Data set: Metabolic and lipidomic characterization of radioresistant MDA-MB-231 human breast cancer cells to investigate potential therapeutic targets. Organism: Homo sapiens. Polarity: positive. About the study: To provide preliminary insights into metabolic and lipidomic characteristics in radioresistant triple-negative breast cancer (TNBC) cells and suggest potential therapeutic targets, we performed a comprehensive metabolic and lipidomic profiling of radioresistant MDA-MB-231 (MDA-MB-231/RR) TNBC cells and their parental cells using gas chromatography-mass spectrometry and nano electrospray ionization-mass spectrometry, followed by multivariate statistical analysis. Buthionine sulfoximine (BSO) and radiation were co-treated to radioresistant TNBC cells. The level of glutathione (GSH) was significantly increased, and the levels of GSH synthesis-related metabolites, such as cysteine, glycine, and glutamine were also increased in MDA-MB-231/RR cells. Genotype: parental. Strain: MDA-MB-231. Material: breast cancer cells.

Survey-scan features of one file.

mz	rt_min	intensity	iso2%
641.1	1.02	1.8e4	-
810.1	1.02	1.8e4	-
579.0	1.03	3.4e4	-
797.8	1.03	2.0e4	-
522.5	1.03	1.8e4	-
522.9	1.03	1.8e4	-
794.5	1.03	2.5e4	-
1008.6	1.03	2.5e4	-
684.1	1.03	2.3e4	-
1008.4	1.03	2.2e4	-
613.3	1.03	2.1e4	-
748.4	1.03	2.0e4	-
1060.4	1.03	1.9e4	-
987.6	1.03	1.9e4	-
906.2	1.03	1.9e4	-
806.7	1.03	1.7e4	-
532.2	1.03	3.2e4	-
808.6	1.03	2.9e4	-
812.5	1.03	2.2e4	-
1040.8	1.03	1.7e4	-
816.8	1.03	3.0e4	-
687.2	1.03	2.4e4	-
613.0	1.03	2.1e4	-
895.0	1.03	1.9e4	-
625.5	1.03	1.8e4	-
840.8	1.03	1.7e4	-
508.6	1.04	2.7e4	-
815.3	1.04	2.5e4	-
688.3	1.04	2.0e4	-
686.8	1.04	1.9e4	-
823.9	1.04	1.9e4	-
607.0	1.04	1.7e4	-
1058.0	1.04	1.7e4	-
577.3	1.04	2.7e4	-
797.3	1.04	2.0e4	-
744.5	1.04	2.0e4	-
795.2	1.04	1.8e4	-
769.5	1.04	1.7e4	-
642.3	1.04	2.6e4	-
1038.2	1.04	2.1e4	-
763.5	1.04	1.9e4	-
1070.8	1.04	1.8e4	-
721.5	1.04	2.9e4	-
895.4	1.04	2.5e4	-
792.6	1.04	2.3e4	-
1033.8	1.04	2.0e4	-
1042.7	1.04	1.7e4	-
896.3	1.05	2.7e4	-
747.1	1.05	2.4e4	-
768.5	1.05	2.3e4	-
909.1	1.05	1.8e4	-
816.6	1.05	2.9e4	-
625.8	1.05	1.8e4	-
504.6	1.05	1.8e4	-
576.1	1.05	1.8e4	-
1046.7	1.05	1.8e4	-
836.1	1.05	1.7e4	-
594.5	1.05	2.8e4	-
1169.4	1.05	2.0e4	-
831.8	1.05	1.9e4	-
850.6	1.05	1.7e4	-
773.1	1.05	1.7e4	-
798.5	1.05	2.5e4	-
1086.2	1.05	2.1e4	-
943.9	1.05	2.1e4	-
686.1	1.05	1.8e4	-
647.0	1.05	1.7e4	-
782.6	1.05	3.1e4	-
607.4	1.05	2.5e4	-
795.3	1.05	2.2e4	-
1041.6	1.05	1.8e4	-
614.4	1.05	1.7e4	-
799.3	1.06	2.3e4	-
806.3	1.06	1.9e4	-
1039.5	1.06	1.7e4	-
1168.4	1.06	2.2e4	-
537.2	1.06	2.2e4	-
894.8	1.06	2.2e4	-
625.1	1.06	2.2e4	-
766.3	1.06	1.8e4	-
833.1	1.06	2.7e4	-
782.8	1.06	2.5e4	-
1035.5	1.06	2.3e4	-
522.2	1.06	2.0e4	-
832.1	1.06	2.2e4	-
684.0	1.06	2.1e4	-
669.4	1.06	2.1e4	-
585.5	1.06	1.9e4	-
616.6	1.06	1.9e4	-
769.5	1.06	1.9e4	-
769.7	1.06	1.9e4	-
703.0	1.06	1.9e4	-
733.8	1.06	3.0e4	-
730.5	1.06	2.1e4	-
626.0	1.06	2.0e4	-
680.1	1.06	2.0e4	-
1015.1	1.06	1.7e4	-
762.8	1.07	2.4e4	-
1039.8	1.07	2.1e4	-
685.1	1.07	2.1e4	-
